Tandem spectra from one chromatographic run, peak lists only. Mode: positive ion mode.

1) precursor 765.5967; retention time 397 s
BEGIN PEAKS
  763.5981 | 999
  184.0732 | 315
  765.5966 | 235
  185.0761 | 133
  186.0772 | 104
  580.5396 | 86
END PEAKS

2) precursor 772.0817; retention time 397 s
BEGIN PEAKS
  763.5978 | 999
  184.0729 | 644
  765.6031 | 449
  761.5882 | 310
  760.5852 | 306
  580.5373 | 204
  185.0755 | 104
  186.0778 | 52
  723.4912 | 47
  762.5922 | 47
END PEAKS

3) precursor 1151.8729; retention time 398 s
BEGIN PEAKS
  798.6044 | 999
  184.0731 | 197
  782.5640 | 105
  760.5818 | 96
  783.5732 | 61
  761.5908 | 51
END PEAKS

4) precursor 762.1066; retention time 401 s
BEGIN PEAKS
  184.0732 | 999
  185.0761 | 291
  186.0777 | 101
  760.1594 | 47
  700.5327 | 30
  124.9997 | 28
END PEAKS

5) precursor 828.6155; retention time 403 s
BEGIN PEAKS
  820.6255 | 999
  828.6161 | 539
  184.0734 | 312
  770.6081 | 76
END PEAKS

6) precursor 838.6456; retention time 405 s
BEGIN PEAKS
  822.6219 | 999
  184.0730 | 446
  810.6049 | 269
  185.0761 | 96
  811.6059 | 41
  833.5925 | 40
  186.0771 | 32
  834.5890 | 31
END PEAKS

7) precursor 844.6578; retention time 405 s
BEGIN PEAKS
  786.6050 | 999
  838.6267 | 581
  844.6525 | 257
  184.0736 | 225
  822.6147 | 108
  810.6034 | 27
END PEAKS

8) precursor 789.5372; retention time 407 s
BEGIN PEAKS
  184.0729 | 999
  185.0760 | 494
  186.0774 | 368
  726.5496 | 130
  787.0965 | 94
  337.2760 | 53
  187.0803 | 53
  585.5272 | 36
  390.2796 | 31
  124.9995 | 29
END PEAKS

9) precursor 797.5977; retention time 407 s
BEGIN PEAKS
  789.6147 | 999
  184.0729 | 473
  786.6031 | 414
  185.0761 | 109
  787.6038 | 106
  186.0782 | 65
  749.5125 | 57
  625.5216 | 41
END PEAKS

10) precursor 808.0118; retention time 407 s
BEGIN PEAKS
  797.6276 | 999
  749.5135 | 963
  625.5192 | 774
  786.6030 | 555
  184.0730 | 324
  789.6115 | 294
  787.6051 | 268
  603.5335 | 205
  146.9812 | 96
  788.6129 | 64
END PEAKS

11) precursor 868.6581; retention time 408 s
BEGIN PEAKS
  810.6019 | 999
  836.6203 | 827
  854.6298 | 431
  868.6544 | 269
  184.0720 | 250
  796.6246 | 22
END PEAKS

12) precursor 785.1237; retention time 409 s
BEGIN PEAKS
  718.5784 | 999
  184.0732 | 429
  577.5203 | 133
  185.0757 | 26
END PEAKS

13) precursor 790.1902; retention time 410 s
BEGIN PEAKS
  785.6045 | 999
  184.0729 | 851
  718.5760 | 570
  185.0759 | 329
  186.0771 | 311
  786.6006 | 120
  784.6051 | 90
  187.0805 | 69
  787.6076 | 53
  577.5212 | 49
END PEAKS

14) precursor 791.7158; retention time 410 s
BEGIN PEAKS
  789.6096 | 999
  184.0731 | 702
  651.5335 | 673
  186.0778 | 330
  185.0764 | 313
  785.6058 | 196
  786.5981 | 121
  718.5705 | 94
  187.0797 | 94
  774.6064 | 54
END PEAKS

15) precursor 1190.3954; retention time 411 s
BEGIN PEAKS
  811.6077 | 999
  184.0728 | 279
  808.5848 | 236
  786.6038 | 177
  809.5912 | 55
  185.0759 | 51
  787.6035 | 40
END PEAKS

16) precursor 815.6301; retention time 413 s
BEGIN PEAKS
  815.6336 | 999
  803.6617 | 155
  184.0728 | 151
  745.5934 | 71
  185.0760 | 30
  792.5626 | 26
  186.0773 | 13
  651.5325 | 10
  813.0350 | 6
  744.5862 | 5
END PEAKS

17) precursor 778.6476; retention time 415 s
BEGIN PEAKS
  774.6044 | 999
  184.0728 | 418
  720.5859 | 69
  637.5562 | 47
END PEAKS

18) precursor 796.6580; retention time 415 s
BEGIN PEAKS
  184.0727 | 999
  774.6066 | 522
  778.5933 | 134
  794.0887 | 77
  720.5978 | 70
  655.5583 | 63
  607.5682 | 57
  737.5125 | 57
  637.5547 | 54
  613.5194 | 39
END PEAKS

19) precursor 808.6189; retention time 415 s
BEGIN PEAKS
  796.6230 | 999
  184.0725 | 312
  749.5110 | 99
  625.5175 | 65
END PEAKS

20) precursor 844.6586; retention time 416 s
BEGIN PEAKS
  786.6033 | 999
  832.5926 | 365
  774.6037 | 211
  184.0725 | 167
  808.5906 | 148
  773.5129 | 44
  796.6256 | 42
  649.5175 | 41
END PEAKS

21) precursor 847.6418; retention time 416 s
BEGIN PEAKS
  786.6043 | 999
  847.6442 | 804
  844.6346 | 487
  184.0726 | 185
  832.5927 | 95
  774.6072 | 47
  789.6114 | 46
  808.5853 | 42
END PEAKS

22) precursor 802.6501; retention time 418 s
BEGIN PEAKS
  800.6218 | 999
  184.0726 | 234
  744.5898 | 110
  771.6304 | 48
  185.0765 | 24
END PEAKS

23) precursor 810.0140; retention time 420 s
BEGIN PEAKS
  797.6424 | 999
  184.0735 | 786
  185.0766 | 20
END PEAKS

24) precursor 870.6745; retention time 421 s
BEGIN PEAKS
  812.6196 | 999
  870.6736 | 247
  184.0734 | 126
  814.6284 | 109
END PEAKS

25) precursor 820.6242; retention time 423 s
BEGIN PEAKS
  820.6278 | 999
  762.6031 | 783
  184.0734 | 247
  770.6100 | 82
END PEAKS

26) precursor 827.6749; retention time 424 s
BEGIN PEAKS
  820.6293 | 999
  762.6054 | 874
  184.0739 | 379
END PEAKS

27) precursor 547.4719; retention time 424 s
BEGIN PEAKS
  534.5254 | 999
  264.2690 | 859
  282.2786 | 107
  516.5142 | 97
  252.2690 | 82
  547.4713 | 34
  504.5042 | 22
  270.2780 | 20
END PEAKS

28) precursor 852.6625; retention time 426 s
BEGIN PEAKS
  824.6284 | 999
  574.5182 | 256
  794.6079 | 224
  852.6601 | 214
  822.6311 | 167
  184.0728 | 132
END PEAKS

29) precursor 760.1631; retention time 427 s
BEGIN PEAKS
  184.0729 | 999
  185.0761 | 175
  574.5218 | 138
  610.5929 | 113
  702.5474 | 107
  742.6345 | 48
  339.2921 | 39
  758.2152 | 30
  124.9997 | 24
END PEAKS

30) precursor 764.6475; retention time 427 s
BEGIN PEAKS
  760.6434 | 999
  184.0739 | 889
  185.0763 | 182
  579.5365 | 69
  759.6429 | 64
  186.0779 | 58
  742.6360 | 23
END PEAKS

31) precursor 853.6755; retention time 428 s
BEGIN PEAKS
  800.6207 | 999
  785.6538 | 172
  828.6514 | 156
  770.6077 | 135
  184.0724 | 101
  828.5701 | 40
END PEAKS

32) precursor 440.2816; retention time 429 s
BEGIN PEAKS
  440.2812 | 999
  198.9934 | 410
  87.0441 | 318
  173.1193 | 293
  59.0513 | 253
  203.1283 | 221
  175.1391 | 173
  231.1660 | 159
  57.0380 | 142
  115.0718 | 136
END PEAKS

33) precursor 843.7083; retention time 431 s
BEGIN PEAKS
  811.6741 | 999
  184.0739 | 992
  785.6570 | 668
  787.6066 | 114
  793.6642 | 74
  811.5995 | 62
  628.5405 | 47
  752.5364 | 45
  125.0002 | 23
END PEAKS

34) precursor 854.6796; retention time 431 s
BEGIN PEAKS
  785.6539 | 999
  796.6247 | 978
  843.6802 | 480
  811.6718 | 420
  184.0734 | 288
  854.6782 | 224
  787.6057 | 164
  793.6604 | 34
  752.5344 | 27
END PEAKS

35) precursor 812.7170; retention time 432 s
BEGIN PEAKS
  184.0730 | 999
  185.0754 | 319
  807.6398 | 248
  794.6641 | 165
  810.0854 | 108
  789.6270 | 103
  748.5662 | 94
  624.5723 | 62
  124.9996 | 37
END PEAKS

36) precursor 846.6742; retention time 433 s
BEGIN PEAKS
  788.6192 | 999
  838.6371 | 506
  184.0737 | 197
  833.6498 | 40
END PEAKS

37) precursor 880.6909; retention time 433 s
BEGIN PEAKS
  788.6199 | 999
  846.6593 | 290
  184.0739 | 211
  838.6337 | 145
  822.6409 | 106
  880.6902 | 23
END PEAKS

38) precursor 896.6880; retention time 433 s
BEGIN PEAKS
  788.6199 | 999
  838.6367 | 462
  846.6503 | 317
  822.6368 | 282
  184.0727 | 123
  896.6785 | 106
  880.6983 | 22
END PEAKS

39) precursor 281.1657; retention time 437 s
BEGIN PEAKS
  151.0280 | 999
  150.0261 | 811
  149.0230 | 556
  207.0928 | 123
  281.1634 | 72
  121.0289 | 52
  122.0332 | 41
  206.0859 | 39
  205.0820 | 33
  57.0725 | 32
END PEAKS

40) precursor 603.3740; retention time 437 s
BEGIN PEAKS
  151.0289 | 999
  150.0269 | 932
  149.0219 | 559
  207.0915 | 110
  206.0911 | 79
  281.1673 | 70
  281.1867 | 43
  169.0432 | 30
  59.0505 | 23
  122.0294 | 21
END PEAKS

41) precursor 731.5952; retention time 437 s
BEGIN PEAKS
  607.3239 | 999
  731.5846 | 278
  280.1189 | 138
  590.5596 | 123
  279.1156 | 91
  281.1201 | 83
  223.0513 | 52
  336.1803 | 49
  224.0551 | 43
  337.1838 | 38
END PEAKS

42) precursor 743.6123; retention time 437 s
BEGIN PEAKS
  607.3236 | 999
  731.5805 | 558
  590.5589 | 339
  602.5826 | 190
  184.0735 | 99
  584.5757 | 69
  280.1165 | 51
  279.1144 | 42
  281.1209 | 33
  337.1856 | 32
END PEAKS

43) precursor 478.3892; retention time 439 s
BEGIN PEAKS
  88.1132 | 999
  478.3951 | 239
  366.2565 | 228
  366.2805 | 35
  366.2208 | 32
  279.0810 | 31
END PEAKS

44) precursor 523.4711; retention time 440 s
BEGIN PEAKS
  523.4759 | 999
  478.3890 | 189
  366.2664 | 165
  279.0901 | 59
  366.3619 | 55
  478.3163 | 51
  239.2448 | 40
  337.2878 | 34
  478.2536 | 31
  123.1154 | 26
END PEAKS

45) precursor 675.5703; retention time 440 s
BEGIN PEAKS
  639.4974 | 999
  675.5625 | 275
  535.3366 | 178
  59.0628 | 105
  523.4728 | 82
END PEAKS

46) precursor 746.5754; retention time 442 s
BEGIN PEAKS
  746.5851 | 999
  605.5499 | 826
  184.0728 | 152
END PEAKS

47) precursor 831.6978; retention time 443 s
BEGIN PEAKS
  831.6982 | 999
  773.6562 | 386
  825.6746 | 311
  184.0733 | 298
  798.6379 | 18
END PEAKS

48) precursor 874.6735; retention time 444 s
BEGIN PEAKS
  874.6701 | 999
  814.6359 | 404
  872.6626 | 251
  184.0730 | 171
  816.6398 | 98
  831.6888 | 83
  773.6570 | 29
  815.6343 | 11
END PEAKS

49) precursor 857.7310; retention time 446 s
BEGIN PEAKS
  799.6669 | 999
  184.0728 | 162
END PEAKS

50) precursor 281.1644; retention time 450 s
BEGIN PEAKS
  149.0226 | 999
  151.0278 | 159
  150.0256 | 140
  121.0279 | 90
  207.0909 | 24
END PEAKS

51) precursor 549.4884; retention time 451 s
BEGIN PEAKS
  413.2669 | 999
  549.4842 | 565
  149.0223 | 324
  391.2837 | 224
  301.1414 | 86
  279.1620 | 50
  167.0342 | 36
END PEAKS

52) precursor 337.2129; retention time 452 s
BEGIN PEAKS
  59.0626 | 999
  149.0217 | 186
  313.2721 | 124
  337.2130 | 59
  313.1411 | 47
  205.0885 | 35
  279.0911 | 21
END PEAKS

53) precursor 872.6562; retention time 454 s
BEGIN PEAKS
  814.6903 | 999
  824.6569 | 808
  184.0728 | 336
  721.5100 | 257
  821.6563 | 177
  813.6879 | 131
  835.6608 | 112
  762.5855 | 37
  185.0767 | 27
  836.6765 | 22
END PEAKS

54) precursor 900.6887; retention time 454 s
BEGIN PEAKS
  814.6921 | 999
  824.6536 | 378
  872.7391 | 347
  184.0727 | 248
  813.6859 | 215
  900.6758 | 195
  721.5103 | 111
  872.6454 | 88
  821.6534 | 58
  835.6659 | 44
END PEAKS

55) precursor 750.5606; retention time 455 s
BEGIN PEAKS
  750.5615 | 999
  579.5304 | 518
  685.4318 | 496
  575.5055 | 320
  660.5603 | 193
  88.1125 | 165
  339.2872 | 143
  625.5157 | 100
  643.5298 | 92
  694.5359 | 85
END PEAKS

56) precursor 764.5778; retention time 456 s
BEGIN PEAKS
  750.5566 | 999
  579.5356 | 343
  764.5707 | 310
  685.4365 | 260
  575.5048 | 158
  660.5552 | 107
  643.5265 | 67
  625.5245 | 66
  339.2894 | 66
  663.4476 | 42
END PEAKS

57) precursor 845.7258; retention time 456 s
BEGIN PEAKS
  787.6705 | 999
  184.0728 | 672
  813.6877 | 360
  845.7226 | 206
  795.6750 | 49
END PEAKS

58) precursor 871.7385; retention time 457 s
BEGIN PEAKS
  813.6849 | 999
  787.6710 | 279
  184.0727 | 201
  871.7392 | 192
  866.6644 | 106
  845.7178 | 43
END PEAKS

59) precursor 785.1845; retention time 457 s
BEGIN PEAKS
  730.5717 | 999
  780.5886 | 858
  339.2904 | 496
  601.5224 | 439
  392.2931 | 369
  389.3040 | 360
  184.0729 | 168
  636.5610 | 147
  337.2751 | 110
  639.5747 | 109
END PEAKS

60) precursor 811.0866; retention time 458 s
BEGIN PEAKS
  790.6669 | 999
  184.0729 | 230
  752.5839 | 178
  751.5776 | 118
  627.5867 | 85
  628.5903 | 82
  787.6709 | 38
  185.0760 | 34
  186.0777 | 21
END PEAKS

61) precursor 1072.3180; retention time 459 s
BEGIN PEAKS
  1072.3107 | 999
  848.6552 | 859
  371.1021 | 157
  355.0698 | 140
  790.6346 | 136
  835.6641 | 110
  445.1219 | 106
  1037.2681 | 102
  429.0901 | 95
  184.0735 | 65
END PEAKS

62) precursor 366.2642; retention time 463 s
BEGIN PEAKS
  88.1127 | 999
  301.1419 | 903
  149.0232 | 222
  366.2617 | 81
END PEAKS

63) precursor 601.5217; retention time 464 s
BEGIN PEAKS
  601.5206 | 999
  149.0230 | 716
  391.2819 | 227
  167.0340 | 72
  279.1578 | 52
  301.1386 | 48
  384.3216 | 21
END PEAKS

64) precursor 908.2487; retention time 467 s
BEGIN PEAKS
  876.6874 | 999
  850.6693 | 233
  184.0726 | 164
  908.2397 | 147
  371.1008 | 35
  355.0695 | 26
  445.1205 | 24
END PEAKS

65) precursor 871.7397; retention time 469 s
BEGIN PEAKS
  823.6708 | 999
  764.5970 | 537
  813.6875 | 425
  640.6031 | 327
  871.7444 | 151
  184.0724 | 79
END PEAKS

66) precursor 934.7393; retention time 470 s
BEGIN PEAKS
  876.6863 | 999
  934.7391 | 257
  813.6818 | 237
  823.6691 | 149
  184.0719 | 106
  764.5952 | 60
  871.7440 | 58
  640.6022 | 28
  871.6559 | 20
END PEAKS

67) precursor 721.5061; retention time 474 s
BEGIN PEAKS
  721.5085 | 999
  591.4974 | 873
  627.5364 | 607
  662.5762 | 381
  339.2908 | 291
  645.5483 | 225
  589.5180 | 138
  59.0620 | 110
  313.2746 | 83
  363.2897 | 63
END PEAKS

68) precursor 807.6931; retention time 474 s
BEGIN PEAKS
  721.5056 | 999
  591.4977 | 382
  627.5394 | 276
  748.6235 | 271
  662.5765 | 195
  184.0730 | 143
  645.5475 | 120
  624.6292 | 111
  339.2940 | 93
  387.2906 | 80
END PEAKS

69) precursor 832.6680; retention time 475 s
BEGIN PEAKS
  832.6741 | 999
  810.6150 | 539
  792.6743 | 308
  807.6724 | 299
  806.6442 | 192
  630.6191 | 157
  184.0723 | 115
  264.2682 | 75
  612.6086 | 43
  748.6198 | 41
END PEAKS

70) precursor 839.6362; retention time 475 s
BEGIN PEAKS
  832.6740 | 999
  810.6110 | 213
  792.6723 | 154
  807.6763 | 132
  184.0727 | 116
  810.6827 | 90
  780.5709 | 71
  832.5806 | 62
  630.6208 | 50
  806.6586 | 46
END PEAKS

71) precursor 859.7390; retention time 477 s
BEGIN PEAKS
  842.6700 | 999
  801.6866 | 188
  184.0727 | 166
  663.4565 | 164
  617.5145 | 134
  607.3975 | 51
  551.3288 | 34
  495.2679 | 26
END PEAKS

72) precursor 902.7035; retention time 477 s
BEGIN PEAKS
  902.7020 | 999
  842.6718 | 388
  801.6828 | 227
  859.7092 | 191
  184.0728 | 189
  663.4582 | 61
  617.5177 | 47
  607.3929 | 14
  843.6183 | 14
  784.5961 | 11
END PEAKS

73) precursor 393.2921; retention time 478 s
BEGIN PEAKS
  339.2882 | 999
  149.0230 | 406
  150.0257 | 323
  313.2728 | 261
  151.0276 | 211
  393.2941 | 125
  169.0374 | 52
  167.0322 | 47
  265.2509 | 42
  168.0366 | 40
END PEAKS

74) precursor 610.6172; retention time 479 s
BEGIN PEAKS
  577.5229 | 999
  576.5745 | 532
  236.2371 | 301
  594.5817 | 96
  558.5605 | 53
  264.2678 | 39
  254.2472 | 37
  224.2373 | 27
END PEAKS

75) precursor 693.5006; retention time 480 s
BEGIN PEAKS
  653.5681 | 999
  603.5364 | 769
  339.2898 | 342
  633.4782 | 237
  339.2204 | 124
  414.2705 | 104
  415.2726 | 87
  638.5767 | 69
  356.2868 | 65
  413.2700 | 56
END PEAKS

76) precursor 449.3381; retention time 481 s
BEGIN PEAKS
  59.0626 | 999
  449.3356 | 234
  366.2623 | 232
  279.0961 | 39
  337.2207 | 34
END PEAKS

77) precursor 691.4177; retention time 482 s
BEGIN PEAKS
  643.5300 | 999
  413.2668 | 499
  301.1410 | 189
  691.4198 | 170
  653.5535 | 120
  688.5932 | 101
  671.5609 | 75
  652.5540 | 45
  652.6260 | 38
  339.2883 | 35
END PEAKS

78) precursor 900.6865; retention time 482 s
BEGIN PEAKS
  878.7033 | 999
  900.6861 | 345
  184.0730 | 139
  643.5266 | 90
  413.2689 | 53
  691.4263 | 20
END PEAKS

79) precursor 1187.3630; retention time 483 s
BEGIN PEAKS
  1146.3352 | 999
  878.7019 | 671
  1187.3634 | 506
  900.6885 | 442
  371.1001 | 147
  355.0713 | 119
  429.0912 | 114
  1111.2888 | 99
  445.1216 | 87
  841.6188 | 49
END PEAKS

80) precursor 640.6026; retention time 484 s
BEGIN PEAKS
  603.5380 | 999
  605.5430 | 996
  340.2936 | 125
  341.2977 | 91
  339.2892 | 73
  623.5533 | 42
  342.3092 | 24
  604.5406 | 24
  265.2529 | 21
END PEAKS

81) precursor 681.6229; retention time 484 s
BEGIN PEAKS
  605.5411 | 999
  679.5939 | 919
  603.5397 | 407
  659.5059 | 280
  664.4614 | 249
  640.5808 | 194
  340.2911 | 79
  341.3007 | 71
  681.6223 | 56
  339.2901 | 51
END PEAKS

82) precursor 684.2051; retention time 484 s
BEGIN PEAKS
  684.2054 | 999
  605.5446 | 694
  679.6011 | 546
  603.5403 | 280
  664.4618 | 272
  429.0899 | 254
  659.5031 | 184
  640.5823 | 152
  359.0307 | 111
  355.0690 | 97
END PEAKS

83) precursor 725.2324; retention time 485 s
BEGIN PEAKS
  579.5374 | 999
  684.2086 | 368
  694.5439 | 191
  605.5363 | 172
  664.4594 | 94
  429.0927 | 91
  679.6094 | 77
  603.5315 | 69
  359.0263 | 61
  643.5345 | 46
END PEAKS

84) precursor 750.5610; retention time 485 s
BEGIN PEAKS
  579.5328 | 999
  684.2057 | 415
  750.5688 | 219
  605.5498 | 184
  694.5375 | 174
  643.5312 | 121
  679.5975 | 115
  664.4542 | 86
  359.0305 | 63
  603.5347 | 57
END PEAKS

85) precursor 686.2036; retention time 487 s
BEGIN PEAKS
  628.6052 | 999
  668.6010 | 642
  646.6105 | 276
  678.6472 | 252
  391.2854 | 241
  686.2045 | 202
  668.6633 | 195
  301.1401 | 178
  678.5807 | 128
  579.5291 | 127
END PEAKS

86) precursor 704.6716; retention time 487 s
BEGIN PEAKS
  628.6085 | 999
  704.6686 | 323
  668.6024 | 260
  678.5729 | 221
  686.4502 | 205
  301.1422 | 200
  149.0231 | 198
  686.1969 | 189
  391.2838 | 182
  668.6776 | 155
END PEAKS

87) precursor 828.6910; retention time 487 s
BEGIN PEAKS
  828.6926 | 999
  820.6749 | 647
  780.6722 | 410
  810.6854 | 250
  184.0723 | 214
  798.6826 | 196
  618.6188 | 178
  648.6270 | 115
  264.2674 | 77
  630.6234 | 74
END PEAKS

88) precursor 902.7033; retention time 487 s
BEGIN PEAKS
  902.7018 | 999
  828.6895 | 423
  184.0725 | 181
  820.6742 | 162
  815.7028 | 132
  810.6833 | 109
  780.6672 | 95
  648.6311 | 47
  630.6176 | 44
  798.6860 | 36
END PEAKS

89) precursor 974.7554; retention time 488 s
BEGIN PEAKS
  902.7003 | 999
  828.6895 | 203
  184.0719 | 116
  815.7043 | 88
  974.7556 | 58
  820.6793 | 57
  810.6856 | 47
  780.6829 | 31
  843.6307 | 27
  632.6359 | 26
END PEAKS

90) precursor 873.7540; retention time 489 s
BEGIN PEAKS
  815.7036 | 999
  837.6874 | 453
  778.6135 | 293
  873.7579 | 196
  654.6204 | 177
  184.0733 | 164
END PEAKS

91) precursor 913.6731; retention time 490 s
BEGIN PEAKS
  876.6887 | 999
  913.6740 | 706
  855.7039 | 136
  815.7053 | 82
  817.6074 | 67
  184.0733 | 62
  818.7104 | 34
END PEAKS

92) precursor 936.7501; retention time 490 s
BEGIN PEAKS
  878.7034 | 999
  936.7546 | 256
  913.6750 | 239
  876.6833 | 100
  184.0730 | 77
  855.7039 | 46
END PEAKS

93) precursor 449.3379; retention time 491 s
BEGIN PEAKS
  413.2667 | 999
  59.0625 | 857
  449.3387 | 280
  301.1431 | 59
END PEAKS

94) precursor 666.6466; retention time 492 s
BEGIN PEAKS
  666.6467 | 999
  629.5499 | 616
  616.6014 | 374
  664.5964 | 230
  633.5112 | 168
  631.5628 | 157
  648.6244 | 139
  634.5070 | 125
  628.5509 | 122
  59.0623 | 115
END PEAKS

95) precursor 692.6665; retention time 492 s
BEGIN PEAKS
  666.6409 | 999
  692.6689 | 433
  629.5529 | 404
  648.6326 | 245
  631.5649 | 204
  616.6044 | 199
  664.5895 | 185
  414.2717 | 126
  413.2664 | 114
  628.5653 | 99
END PEAKS

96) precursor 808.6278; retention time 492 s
BEGIN PEAKS
  808.6198 | 999
  666.6442 | 342
  692.6661 | 220
  361.2736 | 202
  448.3517 | 139
  629.5583 | 130
  616.6045 | 79
  414.2697 | 73
  648.6306 | 72
  664.5930 | 68
END PEAKS

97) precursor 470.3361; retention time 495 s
BEGIN PEAKS
  366.2623 | 999
  470.3310 | 609
  380.2760 | 415
  453.3322 | 134
  337.2154 | 104
  59.0506 | 96
  175.1299 | 91
  149.0231 | 82
  321.2938 | 81
  279.0975 | 73
END PEAKS

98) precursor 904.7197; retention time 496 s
BEGIN PEAKS
  904.7202 | 999
  834.6821 | 396
  841.7195 | 379
  184.0727 | 174
  782.6348 | 13
  834.6033 | 10
  773.6425 | 8
END PEAKS

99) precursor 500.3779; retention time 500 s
BEGIN PEAKS
  478.3902 | 999
  429.3748 | 374
  500.3784 | 318
  483.3513 | 179
  395.2672 | 120
  429.2458 | 109
  464.3796 | 75
  175.1345 | 73
  59.0508 | 63
  464.3500 | 60
END PEAKS

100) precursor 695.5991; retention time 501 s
BEGIN PEAKS
  580.5372 | 999
  579.5352 | 668
  617.5496 | 144
  614.5742 | 135
  632.6355 | 125
  341.3062 | 124
  634.6252 | 121
  313.2761 | 89
  59.0627 | 86
  652.5953 | 85
END PEAKS

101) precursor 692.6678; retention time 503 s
BEGIN PEAKS
  619.5316 | 999
  663.4575 | 196
  414.2738 | 129
  616.6083 | 108
  413.2654 | 97
  634.6138 | 77
  607.3984 | 72
  495.2640 | 64
  551.3270 | 56
  369.3572 | 54
END PEAKS

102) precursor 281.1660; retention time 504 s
BEGIN PEAKS
  149.0228 | 999
  151.0275 | 517
  150.0259 | 435
  207.0911 | 63
  281.1664 | 57
  121.0277 | 34
  206.0902 | 33
  122.0315 | 23
END PEAKS

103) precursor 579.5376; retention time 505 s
BEGIN PEAKS
  301.1406 | 999
  579.5369 | 933
  413.2659 | 818
  151.0285 | 33
  150.0256 | 32
  149.0234 | 30
END PEAKS

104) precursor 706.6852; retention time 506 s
BEGIN PEAKS
  706.6813 | 999
  413.2671 | 346
  670.6099 | 345
  680.6645 | 244
  59.0624 | 184
  301.1400 | 126
  691.4186 | 89
  680.5862 | 85
  663.4546 | 48
  630.6218 | 24
END PEAKS

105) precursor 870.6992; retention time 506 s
BEGIN PEAKS
  706.6830 | 999
  870.7009 | 778
  670.6122 | 228
  413.2667 | 179
  680.6669 | 135
  184.0722 | 129
  706.5844 | 67
  680.5842 | 52
  691.4294 | 46
  301.1411 | 45
END PEAKS

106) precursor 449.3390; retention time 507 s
BEGIN PEAKS
  301.1410 | 999
  59.0616 | 759
  449.3384 | 245
  341.3046 | 110
  341.0929 | 39
END PEAKS

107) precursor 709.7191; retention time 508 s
BEGIN PEAKS
  686.5464 | 999
  630.6188 | 599
  709.7214 | 467
  654.6416 | 249
  391.2842 | 234
  645.5538 | 217
  88.1118 | 208
  660.5728 | 140
  648.6314 | 136
  264.2692 | 97
END PEAKS

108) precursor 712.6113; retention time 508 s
BEGIN PEAKS
  686.5468 | 999
  709.7180 | 893
  630.6245 | 742
  712.6042 | 425
  677.5720 | 230
  391.2848 | 207
  654.6349 | 192
  686.6049 | 192
  709.5289 | 170
  645.5488 | 155
END PEAKS

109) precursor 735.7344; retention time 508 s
BEGIN PEAKS
  686.5495 | 999
  735.7353 | 821
  630.6190 | 768
  709.7230 | 633
  712.5919 | 621
  677.5801 | 469
  88.1120 | 334
  654.6323 | 185
  645.5446 | 177
  605.5483 | 168
END PEAKS

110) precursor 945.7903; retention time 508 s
BEGIN PEAKS
  945.7863 | 999
  686.5452 | 381
  735.7344 | 343
  630.6194 | 229
  709.7119 | 223
  735.5662 | 205
  712.5854 | 121
  677.5678 | 119
  59.0612 | 83
  654.6402 | 80
END PEAKS

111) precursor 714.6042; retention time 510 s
BEGIN PEAKS
  703.5685 | 999
  369.3512 | 123
  698.6129 | 102
  335.2192 | 85
  714.6077 | 34
END PEAKS

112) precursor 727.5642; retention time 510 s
BEGIN PEAKS
  703.5679 | 999
  727.5656 | 571
  698.6113 | 122
  369.3510 | 111
  335.2200 | 55
  631.5704 | 37
  359.2209 | 36
  714.6127 | 36
END PEAKS

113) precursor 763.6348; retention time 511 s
BEGIN PEAKS
  739.6384 | 999
  727.5657 | 889
  703.5647 | 816
  763.6299 | 339
  369.3538 | 88
  370.3562 | 66
  359.2199 | 64
  59.0626 | 51
  698.6226 | 43
  739.5134 | 28
END PEAKS

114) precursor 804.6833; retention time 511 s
BEGIN PEAKS
  739.6368 | 999
  703.5680 | 996
  727.5650 | 989
  804.6896 | 951
  763.6385 | 609
  184.0731 | 260
  414.2697 | 142
  369.3555 | 116
  413.2646 | 106
  698.6212 | 86
END PEAKS

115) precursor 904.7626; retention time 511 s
BEGIN PEAKS
  804.6891 | 999
  739.6354 | 720
  727.5635 | 581
  703.5610 | 522
  184.0723 | 477
  869.7238 | 416
  763.6356 | 348
  804.5505 | 227
  613.4852 | 211
  414.2710 | 143
END PEAKS

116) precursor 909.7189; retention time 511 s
BEGIN PEAKS
  909.7202 | 999
  904.7404 | 839
  804.6882 | 127
  739.6414 | 91
  869.7255 | 91
  613.4885 | 76
  703.5680 | 70
  727.5687 | 66
  184.0724 | 64
  575.5048 | 58
END PEAKS

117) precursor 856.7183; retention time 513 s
BEGIN PEAKS
  856.7165 | 999
  758.2256 | 656
  671.6152 | 308
  758.5673 | 246
  184.0721 | 218
  673.6216 | 136
  299.0602 | 120
  503.1076 | 86
  673.5697 | 61
  359.0282 | 57
END PEAKS

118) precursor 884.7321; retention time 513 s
BEGIN PEAKS
  856.7159 | 999
  758.2228 | 269
  849.6893 | 175
  184.0727 | 138
  758.5742 | 109
  671.6169 | 104
  673.6238 | 64
  503.1071 | 39
  673.5659 | 28
  299.0629 | 23
END PEAKS

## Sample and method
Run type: pooled QC
Method: QTOF positive mode
Study: Metabolomics Workbench ST000681 - GNPS - Retinal tissue knockout to study efflux of cholesterol (AGCA1/G1 double KO - TY and LysM cre)
MassIVE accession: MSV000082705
